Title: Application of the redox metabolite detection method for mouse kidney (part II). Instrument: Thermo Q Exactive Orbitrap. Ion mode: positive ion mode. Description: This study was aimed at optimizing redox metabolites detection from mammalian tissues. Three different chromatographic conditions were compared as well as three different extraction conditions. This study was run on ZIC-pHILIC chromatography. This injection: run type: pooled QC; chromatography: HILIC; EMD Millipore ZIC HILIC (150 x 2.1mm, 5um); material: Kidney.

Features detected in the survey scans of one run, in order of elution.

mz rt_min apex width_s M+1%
390.223 7.37 7.9e4 15 -
245.113 7.37 7.7e4 16 -
489.398 7.37 7.5e4 25 -
398.166 7.37 7.4e4 16 -
378.139 7.37 7.2e4 13 -
178.035 7.37 6.7e4 57 -
206.045 7.40 7.3e5 19 12
90.091 7.40 3.7e5 22 -
258.110 7.40 2.1e5 18 -
230.140 7.40 8.2e4 21 -
164.055 7.40 7.0e4 15 -
761.588 7.40 6.7e4 7 -
218.139 7.40 6.7e4 13 -
310.114 7.40 6.5e4 15 -
236.076 7.40 6.3e4 12 -
340.394 7.40 6.3e4 21 -
219.019 7.40 6.2e4 13 -
304.150 7.42 5.5e5 19 14
578.064 7.42 4.7e5 16 27
588.111 7.42 3.3e5 15 -
90.055 7.42 3.1e5 19 -
291.105 7.42 3.0e5 16 -
225.087 7.42 2.8e5 18 -
247.092 7.42 2.2e5 21 -
206.102 7.42 2.0e5 16 -
75.076 7.42 1.8e5 18 -
203.139 7.42 1.5e5 18 -
219.097 7.42 1.4e5 21 -
277.175 7.42 1.4e5 27 -
241.129 7.42 1.2e5 16 -
731.240 7.42 1.2e5 15 47
159.065 7.42 1.1e5 18 -
217.082 7.42 9.0e4 9 -
295.129 7.42 9.0e4 21 -
341.182 7.42 8.8e4 30 -
431.250 7.42 8.4e4 28 -
215.139 7.42 8.1e4 10 -
74.097 7.42 7.6e4 15 -
155.043 7.45 4.3e5 16 -
121.081 7.45 3.1e5 18 -
327.158 7.45 1.6e5 21 -
188.176 7.45 1.1e5 64 -
162.040 7.45 7.0e4 18 -
137.060 7.45 6.6e4 7 -
89.060 7.45 6.4e4 70 -
178.119 7.47 2.0e5 19 -
276.126 7.47 1.7e5 18 -
326.132 7.47 1.5e5 18 -
182.073 7.47 1.1e5 21 -
374.063 7.47 6.6e4 6 -
601.139 7.47 6.5e4 12 -
273.108 7.50 2.0e5 25 -
145.099 7.50 1.9e5 21 -
226.045 7.50 1.0e5 15 -
191.111 7.50 9.5e4 36 -
458.104 7.50 8.5e4 10 -
302.107 7.50 7.0e4 12 -
121.065 7.50 6.9e4 18 -
171.113 7.52 7.6e5 159 -
147.044 7.52 3.3e5 21 -
400.146 7.52 2.6e5 15 -
191.105 7.52 1.6e5 19 -
273.217 7.52 1.5e5 18 -
370.153 7.52 1.3e5 15 -
307.113 7.52 1.3e5 22 -
600.046 7.52 1.2e5 15 -
250.051 7.52 1.1e5 33 -
345.177 7.52 9.4e4 18 -
279.031 7.52 9.4e4 16 -
227.079 7.52 8.7e4 12 -
178.123 7.52 7.8e4 85 -
169.122 7.52 7.7e4 80 -
322.295 7.52 7.6e4 13 -
141.091 7.52 7.3e4 88 -
135.080 7.52 6.8e4 15 -
236.014 7.55 8.2e5 24 9
285.083 7.55 8.2e5 19 11
241.154 7.55 5.6e5 22 12
123.044 7.55 5.4e5 21 -
307.065 7.55 5.2e5 18 15
153.041 7.55 4.5e5 21 -
175.058 7.55 3.6e5 16 -
211.105 7.55 3.1e5 10 -
119.049 7.55 3.1e5 19 -
174.085 7.55 2.6e5 19 -
293.135 7.55 2.2e5 21 -
323.039 7.55 1.9e5 16 -
491.090 7.55 1.1e5 15 -
251.988 7.55 1.1e5 22 -
328.198 7.55 9.3e4 16 -
126.091 7.55 9.2e4 18 -
403.172 7.55 8.9e4 16 -
218.987 7.55 7.5e4 13 -
215.122 7.55 6.8e4 10 -
330.141 7.57 4.2e5 16 -
118.123 7.57 2.5e5 28 -
210.089 7.57 2.2e5 18 -
466.157 7.57 1.6e5 10 -
152.071 7.57 1.2e5 21 -
248.007 7.57 6.6e4 28 -
